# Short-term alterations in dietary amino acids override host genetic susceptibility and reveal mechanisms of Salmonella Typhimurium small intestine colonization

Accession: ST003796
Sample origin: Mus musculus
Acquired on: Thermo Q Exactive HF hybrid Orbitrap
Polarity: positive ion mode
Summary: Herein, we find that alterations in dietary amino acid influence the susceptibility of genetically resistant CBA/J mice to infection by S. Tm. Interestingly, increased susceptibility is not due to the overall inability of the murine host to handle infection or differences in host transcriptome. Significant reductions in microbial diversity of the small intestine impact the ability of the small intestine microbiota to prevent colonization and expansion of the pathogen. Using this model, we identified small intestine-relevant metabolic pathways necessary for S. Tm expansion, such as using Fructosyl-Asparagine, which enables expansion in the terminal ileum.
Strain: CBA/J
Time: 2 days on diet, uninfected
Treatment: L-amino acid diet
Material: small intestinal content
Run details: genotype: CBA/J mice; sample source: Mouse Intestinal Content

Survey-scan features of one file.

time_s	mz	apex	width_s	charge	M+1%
468	278.115	7.0e5	8	-	-
469	166.053	9.4e5	2	-	-
469	267.134	6.7e5	8	-	-
469	705.429	3.3e5	4	1	41
469	266.186	6.2e5	5	1	15
469	276.108	3.1e5	28	-	-
469	412.180	3.5e5	4	1	25
470	390.198	4.9e5	6	-	-
470	736.849	4.9e5	6	-	-
470	154.109	4.0e5	5	-	-
470	279.121	3.3e5	8	-	-
470	279.120	3.1e5	11	-	-
470	214.107	2.9e5	6	1	18
470	314.084	2.8e5	6	-	-
470	169.058	9.2e5	7	1	10
471	203.103	1.4e6	5	-	-
471	166.053	1.4e6	4	1	7
471	434.127	3.5e5	14	-	-
471	276.952	3.0e5	30	-	-
471	224.113	2.5e6	8	-	-
471	602.278	8.2e5	5	1	25
471	614.387	7.3e5	5	1	35
471	253.129	6.2e5	5	1	16
471	326.182	5.6e5	6	-	-
471	737.350	5.1e5	6	-	-
471	290.135	4.1e5	6	-	-
472	201.087	7.8e5	4	-	-
472	219.098	7.4e5	5	1	14
472	585.831	3.9e5	2	2	55
472	439.155	3.2e5	4	-	-
472	150.067	2.8e5	5	-	-
472	558.824	3.9e5	4	2	70
472	267.109	3.6e5	4	-	-
472	131.047	3.2e5	4	-	-
472	101.071	3.5e5	5	-	-
472	412.145	2.8e5	8	-	-
472	642.251	1.6e6	5	1	32
473	149.058	9.8e5	5	-	-
473	682.351	9.5e5	5	1	29
473	341.679	7.7e5	5	-	-
473	495.078	3.5e5	6	-	-
473	171.076	3.1e5	6	-	-
473	148.518	4.7e5	5	-	-
473	319.161	4.6e5	5	-	-
473	147.605	4.6e5	6	-	-
473	278.115	3.9e5	4	-	-
474	131.034	5.6e5	5	-	-
474	170.042	1.7e6	6	1	8
474	85.029	5.9e5	6	-	-
474	276.144	5.2e5	9	1	14
474	263.132	4.0e5	8	-	-
474	342.181	3.0e5	4	-	-
474	130.053	3.8e5	4	-	-
474	295.113	3.1e5	5	-	-
474	546.288	1.1e6	4	1	32
474	310.128	7.5e5	9	1	23
474	359.265	6.8e5	5	1	24
474	329.142	6.4e5	11	-	-
474	446.224	4.7e5	4	1	26
474	313.114	3.8e5	9	-	-
474	226.119	3.6e5	12	-	-
475	227.103	4.5e5	18	-	-
475	370.208	4.3e5	5	1	19
475	289.150	3.3e5	5	-	-
475	469.277	3.1e5	5	1	28
475	322.187	2.9e5	4	-	-
475	244.129	1.6e6	9	1	13
475	595.356	1.3e6	4	1	32
475	248.113	5.1e5	14	-	-
475	357.249	4.3e5	9	-	-
475	298.182	3.9e5	3	-	-
475	312.111	2.9e6	11	-	-
475	390.187	9.4e5	4	-	-
475	416.193	6.3e5	16	1	25
475	218.125	4.3e5	4	-	-
475	92.037	4.1e5	11	-	-
476	266.123	1.7e6	10	1	13
476	206.102	9.9e5	13	1	11
476	191.103	6.4e5	4	1	11
476	192.024	5.5e5	7	-	-
476	568.270	3.8e5	5	1	27
476	224.113	3.1e6	9	1	10
476	365.218	3.0e5	4	-	-
476	810.938	2.9e5	4	-	-
476	660.428	4.8e5	5	1	38
476	317.145	2.9e5	6	-	-
477	287.117	1.7e6	5	1	12
477	288.203	1.3e6	4	1	13
477	230.114	1.0e6	9	-	-
477	331.234	3.1e5	4	-	-
477	490.176	7.1e5	9	-	-
477	294.100	4.9e5	10	-	-
477	88.040	2.8e5	5	-	-
477	180.087	1.1e6	3	1	9
477	494.811	2.8e5	1	-	-
477	149.064	2.9e6	1	-	-
477	162.076	2.5e6	4	-	-
477	333.177	6.0e5	4	-	-
477	366.109	4.3e5	6	-	-
478	157.108	5.0e5	5	-	-
